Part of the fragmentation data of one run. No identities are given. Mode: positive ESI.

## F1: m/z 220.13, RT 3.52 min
++++ (> 50 %) at m/z 202.9176	201.9691.
+++ (15–50 %) at m/z 94.9847	174.0549	192.0193	175.9974.
++ (4–15 %) at m/z 125.9773	185.0213	188.0011	161.0222	177.0707	160.0465	95.9707	177.9950	175.0659.
+ (≤ 4 %) at m/z 139.9878	183.9769	147.8581	190.8788	137.8601	134.0289.

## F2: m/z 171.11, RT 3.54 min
++++ (> 50 %) at m/z 88.8852	153.8923	152.8865.
+++ (15–50 %) at m/z 125.8514.
++ (4–15 %) at m/z 138.8400.
+ (≤ 4 %) at m/z 134.8850	110.9811	142.9850	106.9223	112.0752	127.9538	72.8975	141.0036	126.8976.

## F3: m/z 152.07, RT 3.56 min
++++ (> 50 %) at m/z 88.0211.
+++ (15–50 %) at m/z 76.0211	104.0159.
++ (4–15 %) at m/z 72.0440	88.9926	137.0822.
+ (≤ 4 %) at m/z 134.0597	63.9225	79.0557	103.8735	100.9273	54.9471.

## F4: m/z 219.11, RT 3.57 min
++++ (> 50 %) at m/z 200.9873.
+++ (15–50 %) at m/z 201.8829	186.9210	175.0655	191.0449	172.8732.
++ (4–15 %) at m/z 203.1548	163.0556	136.9925	159.0501	188.0454	159.9706	176.9308	183.9283	143.0496	174.0500	188.9384	204.0965	133.0585	147.0826	145.9232	149.0696.

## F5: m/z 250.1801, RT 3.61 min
++++ (> 50 %) at m/z 157.9308	160.9234	231.9560.
+++ (15–50 %) at m/z 90.8792.
++ (4–15 %) at m/z 204.0703	164.9680	232.8905	205.9533	118.9009	190.0061	221.9969	207.0836	150.0382	164.0550.
+ (≤ 4 %) at m/z 217.9117	142.9650	163.0129	87.9027	105.0082	116.9234	133.0081	208.0828.

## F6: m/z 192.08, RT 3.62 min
++++ (> 50 %) at m/z 159.8873	174.0223	127.9440.
+++ (15–50 %) at m/z 174.9404.
++ (4–15 %) at m/z 155.9763	163.9718.
+ (≤ 4 %) at m/z 118.8383	156.9635	148.0356	115.9976	149.9877	98.0116	135.9133	145.9881.

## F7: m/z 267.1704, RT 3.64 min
++++ (> 50 %) at m/z 181.9613.
+++ (15–50 %) at m/z 208.9994	248.9159.
++ (4–15 %) at m/z 123.8750.
+ (≤ 4 %) at m/z 221.0352	230.7936.

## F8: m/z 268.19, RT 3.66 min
++++ (> 50 %) at m/z 182.8824	249.9293.
+++ (15–50 %) at m/z 181.9847	139.9749	106.9067	116.9235	209.9867	226.8319	204.9570	250.9735.
++ (4–15 %) at m/z 139.0351	208.9606	225.9080	221.9574	123.9549	146.9097	105.8781	231.9639	89.9192	164.9216	129.0178	208.0130.

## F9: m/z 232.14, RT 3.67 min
++++ (> 50 %) at m/z 213.9865	214.9310.
+++ (15–50 %) at m/z 173.9381	188.0388	203.9619.
++ (4–15 %) at m/z 185.9778	189.0430	171.8487	186.9954	217.0571	196.8059	189.8846	175.8896	174.9232	112.9552	195.9774.
+ (≤ 4 %) at m/z 97.9063	199.9207	157.9656	202.0586	130.9754	125.9697.

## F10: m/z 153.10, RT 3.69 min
++++ (> 50 %) at m/z 134.8875.
+++ (15–50 %) at m/z 135.8828	124.8595.
++ (4–15 %) at m/z 110.8957	106.9845	104.9406	96.8773.
+ (≤ 4 %) at m/z 70.0057	109.8419	94.9494	108.9525	92.9364	120.9623	124.0852.

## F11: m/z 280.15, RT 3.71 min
++++ (> 50 %) at m/z 261.9726	262.9643.
+++ (15–50 %) at m/z 248.0096.
++ (4–15 %) at m/z 233.9870	220.1059	244.0595	236.0486	216.0671	221.0102	212.0291	218.0401	180.0510	251.9551	238.0560	191.0211	206.0232	207.9615.
+ (≤ 4 %) at m/z 236.9441	235.0819	189.9464	165.9662	161.0618.

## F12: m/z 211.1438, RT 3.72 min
++++ (> 50 %) at m/z 193.9641.
+++ (15–50 %) at m/z 126.9046	169.9344	125.9137	166.0121.
++ (4–15 %) at m/z 194.9335	139.9004	151.9310	183.9728	179.9828	98.0157.
+ (≤ 4 %) at m/z 141.9906	175.9432	123.9482	196.9468	147.8829	137.9612	121.1308	113.9493	124.9987	166.8917.

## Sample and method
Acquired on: LTQ Orbitrap XL
Preparation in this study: LC-HRMS/MS on LTQ Orbitrap XL, positive electrospray ionization mode.
Study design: Non-target screening of polar organic contaminants in Swiss wastewater effluent using high resolution MS/MS.
Material: wastewater effluent
Method: positive mode, LTQ Orbitrap XL
Title: Characterising Swiss Wastewater with HR-MS/MS 2014
